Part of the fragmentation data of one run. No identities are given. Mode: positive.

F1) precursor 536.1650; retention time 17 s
• 68.982 (19)
• 73.047 (53)
• 91.058 (68)
• 149.045 (83)
• 167.055 (312)
• 223.064 (53)
• 239.095 (84)
• 281.051 (104)
• 297.084 (27)
• 299.061 (1000)
• 335.404 (54)
• 341.018 (26)
• 344.977 (122)
• 359.029 (127)
• 415.035 (246)
• 503.109 (71)

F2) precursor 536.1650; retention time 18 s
• 50.048 (14)
• 73.048 (25)
• 91.058 (81)
• 149.045 (80)
• 157.064 (18)
• 167.055 (212)
• 207.974 (22)
• 221.084 (20)
• 223.063 (59)
• 225.043 (21)
• 239.095 (100)
• 281.052 (127)
• 299.062 (1000)
• 344.975 (115)
• 353.153 (21)
• 359.028 (156)
• 379.357 (21)
• 415.037 (195)
• 481.966 (21)
• 503.109 (88)

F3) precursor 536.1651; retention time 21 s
• 73.048 (35)
• 78.056 (18)
• 91.058 (82)
• 95.092 (20)
• 149.045 (85)
• 167.055 (262)
• 223.063 (73)
• 239.094 (87)
• 281.050 (101)
• 299.062 (1000)
• 335.380 (39)
• 344.976 (138)
• 356.336 (19)
• 359.028 (132)
• 415.036 (248)
• 503.106 (70)
• 531.067 (23)

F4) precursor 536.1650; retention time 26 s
• 57.001 (14)
• 66.949 (15)
• 73.047 (26)
• 81.042 (17)
• 91.058 (51)
• 91.086 (17)
• 135.839 (19)
• 149.045 (102)
• 167.055 (236)
• 221.085 (21)
• 223.064 (45)
• 239.096 (111)
• 281.051 (114)
• 297.082 (23)
• 299.061 (1000)
• 344.976 (119)
• 359.029 (97)
• 415.035 (197)
• 503.109 (86)

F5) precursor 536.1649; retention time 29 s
• 73.047 (44)
• 91.058 (103)
• 146.974 (20)
• 149.045 (100)
• 167.055 (357)
• 223.063 (49)
• 239.096 (106)
• 281.051 (112)
• 299.061 (1000)
• 344.976 (129)
• 359.030 (158)
• 415.036 (249)
• 503.108 (85)

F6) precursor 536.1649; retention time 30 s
• 59.017 (17)
• 73.048 (42)
• 91.058 (86)
• 145.878 (19)
• 149.045 (71)
• 167.055 (327)
• 223.064 (64)
• 239.095 (85)
• 281.052 (100)
• 299.062 (1000)
• 299.096 (47)
• 344.976 (97)
• 346.931 (23)
• 359.028 (108)
• 415.037 (191)
• 464.037 (24)
• 503.107 (80)

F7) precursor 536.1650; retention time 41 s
• 73.048 (46)
• 82.933 (25)
• 91.058 (94)
• 149.045 (98)
• 167.055 (279)
• 210.116 (22)
• 223.063 (51)
• 229.847 (22)
• 239.095 (117)
• 271.823 (26)
• 281.051 (113)
• 299.061 (1000)
• 344.975 (117)
• 346.245 (26)
• 359.028 (106)
• 415.036 (227)
• 454.027 (25)
• 503.107 (80)

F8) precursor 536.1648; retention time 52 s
• 73.048 (28)
• 91.058 (64)
• 149.045 (99)
• 167.055 (247)
• 223.064 (60)
• 239.096 (89)
• 281.052 (103)
• 299.062 (1000)
• 344.976 (96)
• 359.028 (107)
• 393.693 (34)
• 394.737 (40)
• 415.036 (205)
• 424.320 (49)
• 503.103 (38)
• 518.669 (38)

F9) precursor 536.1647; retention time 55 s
• 62.084 (29)
• 66.088 (34)
• 73.047 (42)
• 82.933 (43)
• 91.058 (83)
• 149.045 (88)
• 167.055 (234)
• 239.094 (87)
• 271.852 (42)
• 281.051 (118)
• 290.339 (37)
• 299.061 (1000)
• 344.976 (94)
• 359.030 (141)
• 415.038 (212)
• 503.106 (76)

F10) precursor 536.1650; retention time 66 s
• 73.047 (44)
• 82.928 (26)
• 91.058 (74)
• 149.045 (92)
• 167.056 (259)
• 223.062 (42)
• 239.095 (131)
• 281.052 (117)
• 299.061 (1000)
• 303.804 (30)
• 344.976 (101)
• 359.029 (127)
• 415.036 (223)
• 424.398 (49)
• 503.107 (84)
• 519.140 (33)

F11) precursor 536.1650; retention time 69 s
• 72.882 (25)
• 91.058 (66)
• 118.976 (29)
• 149.045 (100)
• 167.055 (254)
• 223.062 (48)
• 225.044 (36)
• 239.095 (95)
• 271.849 (37)
• 281.051 (105)
• 299.061 (1000)
• 344.976 (159)
• 348.883 (30)
• 359.027 (117)
• 415.038 (269)
• 431.968 (30)
• 503.111 (69)

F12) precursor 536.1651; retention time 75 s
• 50.069 (20)
• 82.931 (42)
• 85.973 (25)
• 91.058 (82)
• 149.045 (80)
• 167.055 (307)
• 223.063 (49)
• 239.094 (57)
• 281.052 (101)
• 299.061 (1000)
• 344.974 (129)
• 355.074 (37)
• 359.028 (149)
• 415.038 (188)
• 503.108 (108)

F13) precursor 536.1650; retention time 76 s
• 73.048 (41)
• 82.935 (48)
• 91.058 (103)
• 149.045 (94)
• 157.047 (39)
• 167.055 (288)
• 239.095 (98)
• 271.854 (38)
• 281.050 (103)
• 283.032 (35)
• 299.061 (1000)
• 344.975 (164)
• 359.029 (123)
• 415.036 (231)
• 503.108 (64)

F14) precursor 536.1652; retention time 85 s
• 50.066 (29)
• 62.071 (25)
• 63.960 (29)
• 64.999 (25)
• 68.000 (29)
• 73.047 (43)
• 91.058 (39)
• 149.045 (133)
• 167.055 (271)
• 223.063 (42)
• 239.095 (91)
• 281.052 (109)
• 287.906 (37)
• 299.062 (1000)
• 344.976 (105)
• 359.027 (109)
• 415.035 (225)
• 503.107 (51)

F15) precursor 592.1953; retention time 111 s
• 107.871 (12)
• 134.032 (132)
• 203.053 (18)
• 250.020 (14)
• 250.080 (299)
• 250.104 (24)
• 365.105 (1000)
• 490.302 (14)
• 496.524 (14)

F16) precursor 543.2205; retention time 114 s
• 72.081 (557)
• 81.953 (48)
• 82.923 (57)
• 136.062 (171)
• 175.108 (1000)
• 189.123 (139)
• 454.102 (65)
• 457.281 (64)

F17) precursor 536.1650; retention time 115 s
• 73.048 (49)
• 82.933 (38)
• 91.058 (52)
• 130.067 (31)
• 136.061 (68)
• 136.076 (126)
• 149.045 (47)
• 152.056 (75)
• 153.060 (38)
• 165.054 (214)
• 167.056 (276)
• 182.081 (557)
• 223.063 (70)
• 239.094 (59)
• 269.199 (45)
• 281.051 (47)
• 299.061 (1000)
• 344.976 (100)
• 359.028 (124)
• 415.036 (222)
• 424.435 (43)
• 472.244 (41)
• 503.108 (66)

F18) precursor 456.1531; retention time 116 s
• 81.034 (21)
• 82.924 (10)
• 86.097 (20)
• 88.113 (24)
• 97.029 (21)
• 128.071 (12)
• 129.103 (12)
• 132.102 (31)
• 136.062 (1000)
• 137.065 (17)
• 142.087 (11)
• 152.057 (192)
• 156.077 (17)
• 167.042 (23)
• 268.103 (12)
• 276.144 (25)
• 277.118 (15)
• 278.897 (10)
• 294.100 (25)
• 355.130 (18)
• 356.096 (13)
• 366.124 (11)
• 372.157 (25)
• 402.169 (15)
• 403.147 (12)
• 420.184 (17)
• 438.143 (27)
• 456.150 (197)

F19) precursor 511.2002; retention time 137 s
• 118.135 (17)
• 122.058 (34)
• 130.065 (33)
• 158.155 (15)
• 167.043 (326)
• 168.027 (236)
• 185.053 (51)
• 217.171 (18)
• 249.084 (100)
• 258.113 (39)
• 267.095 (1000)
• 292.116 (37)
• 347.121 (20)
• 349.137 (26)

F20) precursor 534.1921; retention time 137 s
• 55.060 (19)
• 86.078 (19)
• 136.061 (27)
• 156.074 (24)
• 163.072 (30)
• 167.042 (97)
• 168.026 (80)
• 174.038 (1000)
• 212.042 (24)
• 249.086 (37)
• 267.095 (284)
• 290.085 (974)
• 335.388 (55)
• 350.379 (26)
• 395.977 (25)

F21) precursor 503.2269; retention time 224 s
• 96.865 (17)
• 157.799 (14)
• 185.042 (33)
• 253.051 (19)
• 259.116 (125)
• 267.101 (43)
• 283.059 (61)
• 285.111 (129)
• 297.941 (16)
• 313.071 (35)
• 327.122 (29)
• 335.305 (24)
• 335.341 (49)
• 335.396 (16)
• 341.175 (89)
• 344.972 (16)
• 355.079 (52)
• 357.133 (76)
• 387.141 (37)
• 387.218 (17)
• 399.144 (17)
• 413.196 (33)
• 429.154 (737)
• 449.707 (16)
• 503.227 (1000)

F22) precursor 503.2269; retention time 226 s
• 69.089 (11)
• 82.946 (10)
• 93.887 (14)
• 185.042 (37)
• 211.037 (14)
• 253.051 (12)
• 259.116 (123)
• 267.100 (27)
• 283.060 (50)
• 285.112 (121)
• 313.069 (31)
• 327.123 (21)
• 335.309 (28)
• 335.347 (19)
• 339.119 (14)
• 341.174 (57)
• 355.079 (20)
• 357.133 (71)
• 387.144 (31)
• 413.196 (31)
• 424.193 (17)
• 429.154 (641)
• 503.227 (1000)

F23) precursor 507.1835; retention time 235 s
• 70.948 (25)
• 82.926 (26)
• 85.936 (25)
• 119.890 (26)
• 153.018 (27)
• 175.077 (24)
• 177.054 (170)
• 241.893 (24)
• 271.715 (30)
• 285.073 (34)
• 335.319 (99)
• 345.094 (79)
• 345.131 (450)
• 374.126 (32)
• 424.121 (30)
• 507.183 (1000)

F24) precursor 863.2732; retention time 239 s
• 335.287 (114)
• 335.328 (130)
• 443.131 (1000)
• 746.321 (61)

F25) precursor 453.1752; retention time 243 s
• 50.975 (19)
• 59.050 (37)
• 146.163 (22)
• 156.875 (26)
• 233.077 (25)
• 245.081 (56)
• 257.079 (31)
• 261.076 (78)
• 275.091 (412)
• 299.090 (174)
• 301.107 (51)
• 329.101 (119)
• 335.290 (23)
• 335.330 (91)
• 341.102 (254)
• 359.111 (171)
• 377.123 (129)
• 395.133 (1000)
• 421.149 (226)
• 435.332 (76)
• 453.176 (103)

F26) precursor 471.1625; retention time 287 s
• 82.940 (58)
• 89.998 (48)
• 96.119 (61)
• 219.790 (60)
• 271.743 (60)
• 335.312 (111)
• 335.351 (161)
• 335.408 (93)
• 349.948 (52)
• 471.163 (1000)

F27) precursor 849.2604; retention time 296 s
• 62.987 (24)
• 137.909 (29)
• 147.044 (1000)
• 257.082 (95)
• 275.093 (72)
• 299.093 (38)
• 309.095 (44)
• 335.380 (97)
• 377.123 (102)
• 395.134 (142)
• 421.126 (143)
• 447.843 (30)
• 541.170 (593)
• 564.793 (36)

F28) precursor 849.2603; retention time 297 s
• 147.044 (1000)
• 257.081 (108)
• 262.137 (42)
• 291.089 (56)
• 299.091 (39)
• 335.351 (51)
• 335.388 (132)
• 341.101 (55)
• 358.015 (39)
• 377.124 (57)
• 395.135 (161)
• 396.747 (42)
• 421.128 (130)
• 424.243 (47)
• 541.171 (522)
• 746.283 (67)
• 787.876 (45)

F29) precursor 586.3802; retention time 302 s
• 61.037 (33)
• 71.958 (38)
• 82.921 (56)
• 95.086 (68)
• 261.221 (120)
• 279.232 (362)
• 297.244 (73)
• 302.215 (54)
• 335.343 (93)
• 335.382 (129)
• 353.268 (145)
• 371.280 (227)
• 389.290 (1000)
• 553.901 (52)
• 554.378 (58)

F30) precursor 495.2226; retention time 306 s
• 57.071 (15)
• 150.848 (14)
• 183.113 (14)
• 233.080 (26)
• 245.080 (40)
• 257.079 (22)
• 261.075 (43)
• 275.091 (257)
• 299.090 (106)
• 329.101 (94)
• 341.102 (193)
• 359.112 (108)
• 377.122 (74)
• 380.251 (17)
• 395.133 (1000)
• 421.149 (112)

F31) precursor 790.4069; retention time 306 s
• 82.921 (51)
• 93.976 (35)
• 97.102 (34)
• 109.029 (44)
• 127.039 (153)
• 219.197 (40)
• 231.051 (63)
• 253.216 (47)
• 257.239 (37)
• 269.719 (40)
• 303.252 (42)
• 309.243 (62)
• 327.253 (1000)
• 335.359 (110)
• 345.263 (319)
• 523.134 (44)
• 746.287 (52)

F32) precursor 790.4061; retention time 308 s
• 63.921 (32)
• 73.999 (39)
• 78.079 (34)
• 96.891 (34)
• 109.029 (71)
• 127.039 (148)
• 173.178 (34)
• 217.195 (51)
• 235.206 (83)
• 238.949 (40)
• 253.216 (61)
• 291.732 (41)
• 309.241 (89)
• 327.253 (1000)
• 337.875 (36)
• 345.263 (316)
• 472.203 (43)
• 504.243 (40)

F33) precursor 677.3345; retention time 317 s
• 153.187 (50)
• 429.286 (82)
• 591.334 (115)
• 633.346 (606)
• 677.335 (1000)

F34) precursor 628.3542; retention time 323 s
• 50.957 (26)
• 51.027 (25)
• 58.988 (25)
• 89.904 (30)
• 101.131 (28)
• 103.122 (25)
• 111.117 (33)
• 127.039 (43)
• 148.866 (31)
• 154.011 (26)
• 161.069 (30)
• 217.195 (45)
• 235.205 (93)
• 253.216 (101)
• 259.256 (26)
• 309.243 (35)
• 327.253 (1000)
• 335.289 (59)
• 335.330 (107)
• 337.180 (28)
• 345.262 (233)
• 554.968 (28)

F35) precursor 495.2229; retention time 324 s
• 111.104 (21)
• 139.835 (18)
• 167.840 (21)
• 232.861 (17)
• 242.118 (20)
• 245.080 (50)
• 257.081 (28)
• 259.144 (68)
• 261.075 (46)
• 263.724 (21)
• 275.091 (335)
• 299.091 (128)
• 329.103 (90)
• 341.101 (222)
• 359.113 (134)
• 377.122 (92)
• 395.133 (1000)
• 421.150 (141)
• 440.803 (26)
• 453.130 (42)
• 477.134 (29)
• 477.207 (21)

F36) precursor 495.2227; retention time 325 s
• 72.984 (30)
• 275.091 (302)
• 299.091 (117)
• 329.102 (105)
• 341.101 (161)
• 359.112 (104)
• 377.124 (38)
• 395.133 (1000)
• 421.148 (72)
• 453.131 (104)
• 477.135 (114)

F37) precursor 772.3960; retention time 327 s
• 62.953 (24)
• 63.908 (34)
• 85.029 (34)
• 109.029 (111)
• 116.124 (33)
• 121.101 (34)
• 127.039 (123)
• 133.170 (32)
• 183.066 (35)
• 195.031 (38)
• 217.196 (42)
• 226.209 (38)
• 231.049 (53)
• 235.206 (66)
• 253.216 (37)
• 309.240 (36)
• 327.253 (1000)
• 345.262 (204)
• 363.877 (36)
• 375.092 (89)
• 430.068 (32)
• 747.689 (50)

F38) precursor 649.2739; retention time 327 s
• 288.978 (28)
• 326.214 (28)
• 327.184 (100)
• 335.369 (43)
• 382.332 (33)
• 444.405 (37)
• 453.213 (52)
• 471.226 (1000)
• 489.236 (283)
• 513.238 (165)
• 531.249 (267)
• 649.283 (63)

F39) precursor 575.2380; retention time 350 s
• 82.876 (24)
• 97.102 (25)
• 205.776 (23)
• 313.273 (46)
• 314.277 (80)
• 327.185 (72)
• 335.331 (43)
• 335.366 (50)
• 335.402 (34)
• 345.194 (40)
• 428.330 (22)
• 471.227 (129)
• 489.234 (158)
• 531.247 (1000)
• 540.535 (26)

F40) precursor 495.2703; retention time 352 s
• 55.055 (44)
• 73.065 (44)
• 172.111 (33)
• 184.112 (200)
• 186.127 (151)
• 188.071 (51)
• 198.127 (71)
• 199.123 (58)
• 210.128 (29)
• 218.066 (111)
• 229.096 (38)
• 242.117 (652)
• 256.133 (47)
• 259.144 (58)
• 283.144 (277)
• 312.159 (34)
• 325.155 (32)
• 330.169 (107)
• 335.325 (29)
• 335.365 (46)
• 357.180 (55)
• 359.195 (177)
• 367.167 (33)
• 377.207 (36)
• 385.174 (106)
• 386.159 (49)
• 403.186 (1000)
• 421.197 (204)

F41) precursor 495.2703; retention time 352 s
• 55.055 (31)
• 73.065 (53)
• 129.128 (33)
• 184.112 (199)
• 185.120 (21)
• 186.128 (131)
• 188.070 (54)
• 198.129 (52)
• 199.123 (53)
• 210.128 (24)
• 218.066 (91)
• 229.097 (41)
• 242.117 (572)
• 256.133 (41)
• 259.144 (40)
• 283.144 (246)
• 312.160 (22)
• 325.159 (21)
• 330.169 (81)
• 349.141 (21)
• 357.181 (40)
• 359.197 (135)
• 375.191 (21)
• 377.208 (36)
• 385.176 (86)
• 386.161 (50)
• 403.186 (1000)
• 421.196 (180)

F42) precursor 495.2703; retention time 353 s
• 55.055 (47)
• 73.065 (58)
• 129.128 (32)
• 140.872 (29)
• 184.112 (199)
• 186.128 (146)
• 188.070 (64)
• 198.128 (42)
• 199.123 (37)
• 210.126 (32)
• 215.153 (34)
• 218.066 (69)
• 229.097 (73)
• 242.117 (612)
• 256.133 (41)
• 259.143 (52)
• 283.143 (309)
• 330.168 (61)
• 335.325 (75)
• 335.367 (67)
• 357.178 (51)
• 359.197 (152)
• 367.166 (45)
• 377.208 (31)
• 385.176 (121)
• 386.158 (33)
• 403.186 (1000)
• 421.196 (214)

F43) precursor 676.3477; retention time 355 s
• 74.038 (39)
• 95.887 (40)
• 98.918 (46)
• 133.932 (38)
• 170.099 (95)
• 223.113 (42)
• 232.994 (52)
• 272.119 (96)
• 273.124 (48)
• 277.215 (104)
• 309.188 (49)
• 335.268 (99)
• 335.310 (136)
• 409.250 (66)
• 424.145 (73)
• 426.267 (132)
• 511.285 (109)
• 529.295 (1000)
• 583.304 (102)
• 601.315 (98)
• 670.478 (58)

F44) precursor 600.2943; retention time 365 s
• 102.105 (45)
• 110.094 (49)
• 275.200 (48)
• 293.211 (72)
• 344.139 (91)
• 350.215 (169)
• 368.225 (63)
• 384.172 (114)
• 400.776 (57)
• 453.241 (1000)
• 525.260 (73)
• 534.430 (71)

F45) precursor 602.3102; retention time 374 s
• 81.070 (11)
• 95.086 (12)
• 165.127 (13)
• 170.100 (42)
• 191.143 (12)
• 209.153 (43)
• 231.043 (18)
• 233.059 (11)
• 272.119 (147)
• 273.126 (31)
• 277.216 (101)
• 295.226 (26)
• 308.091 (13)
• 324.235 (20)
• 326.214 (19)
• 334.219 (13)
• 335.203 (36)
• 352.230 (120)
• 353.214 (18)
• 370.240 (60)
• 380.226 (13)
• 409.251 (22)
• 437.246 (10)
• 455.257 (1000)
• 527.278 (46)
• 584.300 (11)
• 602.310 (39)

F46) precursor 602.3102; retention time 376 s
• 77.109 (13)
• 162.024 (20)
• 170.100 (42)
• 209.153 (33)
• 231.044 (25)
• 231.281 (16)
• 268.199 (17)
• 272.119 (141)
• 273.125 (21)
• 277.215 (106)
• 295.224 (22)
• 325.221 (19)
• 335.203 (49)
• 352.230 (109)
• 353.212 (21)
• 370.241 (71)
• 376.253 (74)
• 380.225 (24)
• 455.257 (1000)
• 527.282 (48)
• 578.602 (19)
• 602.310 (63)

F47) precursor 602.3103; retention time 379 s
• 67.055 (10)
• 81.070 (20)
• 95.086 (23)
• 137.132 (29)
• 162.022 (11)
• 231.043 (23)
• 242.121 (57)
• 249.221 (13)
• 277.216 (71)
• 295.227 (44)
• 308.092 (12)
• 325.219 (13)
• 326.214 (17)
• 335.204 (32)
• 344.140 (145)
• 345.148 (21)
• 352.230 (113)
• 353.214 (24)
• 370.240 (52)
• 376.254 (10)
• 409.253 (13)
• 455.257 (1000)
• 527.280 (57)
• 602.311 (30)

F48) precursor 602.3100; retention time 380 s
• 67.055 (13)
• 81.071 (25)
• 121.101 (14)
• 137.132 (19)
• 231.042 (20)
• 242.120 (52)
• 249.220 (12)
• 277.217 (69)
• 295.226 (49)
• 308.089 (11)
• 325.218 (15)
• 326.219 (14)
• 335.202 (29)
• 341.300 (14)
• 344.139 (119)
• 345.147 (21)
• 352.229 (122)
• 353.214 (24)
• 370.240 (60)
• 375.250 (19)
• 376.254 (46)
• 380.967 (13)
• 390.441 (13)
• 409.249 (16)
• 453.970 (14)
• 455.257 (1000)
• 527.279 (50)
• 602.306 (42)

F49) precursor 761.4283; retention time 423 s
• 184.074 (189)
• 185.077 (36)
• 335.351 (48)
• 335.385 (73)
• 370.672 (39)
• 547.312 (47)
• 643.365 (1000)
• 746.329 (41)
• 761.433 (125)

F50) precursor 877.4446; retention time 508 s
• 109.101 (30)
• 201.006 (24)
• 232.180 (21)
• 264.969 (44)
• 282.979 (177)
• 285.764 (24)
• 300.990 (74)
• 317.178 (143)
• 335.190 (35)
• 335.257 (182)
• 341.022 (36)
• 359.033 (22)
• 567.658 (22)
• 599.219 (1000)
• 617.229 (80)
• 877.443 (443)

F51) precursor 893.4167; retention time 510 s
• 145.823 (57)
• 198.968 (69)
• 297.714 (56)
• 298.951 (201)
• 333.151 (1000)
• 335.258 (699)
• 336.969 (81)
• 354.980 (273)
• 372.989 (355)
• 402.367 (63)
• 407.188 (187)
• 434.367 (65)
• 615.190 (317)
• 633.202 (230)
• 670.399 (80)

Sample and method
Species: Aloe vera
Acquired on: Orbitrap Fusion
Sample: setting: botanical garden, adult live plants; material: flower
Title: UM Matthaei botanical garden & Herbarium
